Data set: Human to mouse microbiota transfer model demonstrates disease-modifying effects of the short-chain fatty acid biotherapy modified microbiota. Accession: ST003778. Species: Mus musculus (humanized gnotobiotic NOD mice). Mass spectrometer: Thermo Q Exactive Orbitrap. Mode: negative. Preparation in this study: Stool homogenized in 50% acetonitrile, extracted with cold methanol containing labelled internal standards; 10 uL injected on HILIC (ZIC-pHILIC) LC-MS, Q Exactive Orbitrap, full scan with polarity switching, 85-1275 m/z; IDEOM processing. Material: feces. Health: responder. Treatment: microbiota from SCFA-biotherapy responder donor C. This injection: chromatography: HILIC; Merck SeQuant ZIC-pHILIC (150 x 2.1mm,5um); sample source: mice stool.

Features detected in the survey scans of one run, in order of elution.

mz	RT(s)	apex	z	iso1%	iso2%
537.124	637	1.9e6	1	31	-
165.003	637	5.9e5	-	-	-
307.103	637	5.0e5	-	-	-
255.378	637	4.1e5	-	-	-
329.135	637	3.7e5	-	-	-
487.304	637	3.5e5	-	-	-
297.538	637	3.3e5	-	-	-
399.151	637	3.2e5	-	-	-
209.103	637	3.1e5	-	-	-
217.082	637	2.7e5	-	-	-
300.138	637	2.6e5	-	-	-
241.120	637	2.4e5	-	-	-
243.124	638	2.5e6	1	18	-
187.072	638	1.1e6	-	-	-
180.052	638	7.7e5	-	-	-
162.049	638	4.4e5	-	-	-
333.028	638	3.0e5	-	-	-
162.960	638	2.9e5	-	-	-
235.045	638	2.5e5	-	-	-
398.109	638	2.3e5	-	-	-
149.045	639	2.7e6	-	-	-
370.060	639	1.0e6	-	-	-
121.040	639	4.1e5	-	-	-
351.156	639	3.4e5	-	-	-
129.056	639	2.9e5	-	-	-
213.099	639	2.8e5	-	-	-
297.036	640	9.7e5	-	-	-
154.062	640	5.1e5	-	-	-
278.090	640	3.6e5	-	-	-
208.028	640	3.5e5	-	-	-
130.051	640	3.3e5	-	-	-
241.082	640	2.8e5	-	-	-
202.036	640	2.7e5	-	-	-
267.097	640	2.7e5	-	-	-
403.123	640	2.6e5	-	-	-
595.129	641	2.7e6	-	-	-
94.980	641	2.0e6	-	-	-
530.150	641	1.4e6	1	35	-
259.045	641	7.9e5	-	-	-
339.072	641	6.6e5	-	-	-
243.017	641	5.1e5	-	-	-
286.109	641	2.7e5	-	-	-
240.098	641	2.5e5	-	-	-
108.050	641	2.3e5	-	-	-
325.115	642	2.0e6	-	-	-
180.981	642	1.3e6	-	-	-
114.056	642	1.1e6	-	-	-
157.062	642	9.4e5	-	-	-
237.098	642	8.6e5	-	-	-
238.072	642	8.3e5	-	-	-
409.124	642	7.4e5	-	-	-
239.023	642	4.4e5	-	-	-
276.109	642	4.2e5	-	-	-
136.040	642	4.1e5	-	-	-
273.110	642	3.9e5	-	-	-
313.105	642	3.5e5	-	-	-
162.077	643	1.3e6	-	-	-
287.096	643	1.1e6	-	-	-
224.093	643	9.7e5	-	-	-
288.109	643	9.7e5	-	-	-
221.012	643	8.2e5	-	-	-
334.060	643	4.2e5	-	-	-
283.067	643	4.0e5	-	-	-
347.114	643	3.8e5	-	-	-
217.035	643	3.7e5	-	-	-
85.029	643	2.7e5	-	-	-
597.135	643	2.7e5	-	-	-
341.147	644	1.9e6	1	21	-
206.102	644	1.2e6	-	-	-
327.119	644	8.9e5	-	-	-
142.051	644	8.7e5	-	-	-
140.049	644	3.1e5	-	-	-
169.018	644	3.0e5	-	-	-
331.118	645	9.6e5	-	-	-
306.119	645	5.6e5	-	-	-
308.079	645	3.5e5	-	-	-
112.040	645	3.0e5	-	-	-
138.019	645	2.8e5	-	-	-
215.082	646	1.9e6	-	-	-
229.030	646	1.7e6	-	-	-
389.155	646	9.5e5	-	-	-
225.077	646	7.2e5	-	-	-
180.066	646	6.0e5	-	-	-
189.088	646	5.7e5	-	-	-
288.072	646	5.7e5	-	-	-
356.098	646	4.3e5	-	-	-
211.062	646	3.4e5	-	-	-
219.175	646	3.4e5	-	-	-
162.062	646	2.7e5	-	-	-
206.072	647	2.5e6	-	-	-
264.073	647	1.5e6	-	-	-
145.051	647	1.3e6	-	-	-
187.061	647	1.2e6	-	-	-
293.114	647	9.4e5	-	-	-
133.014	647	7.4e5	-	-	-
463.087	647	7.3e5	-	-	-
123.056	647	7.0e5	-	-	-
432.060	647	6.4e5	-	-	-
117.019	647	5.6e5	-	-	-
237.062	647	5.3e5	-	-	-
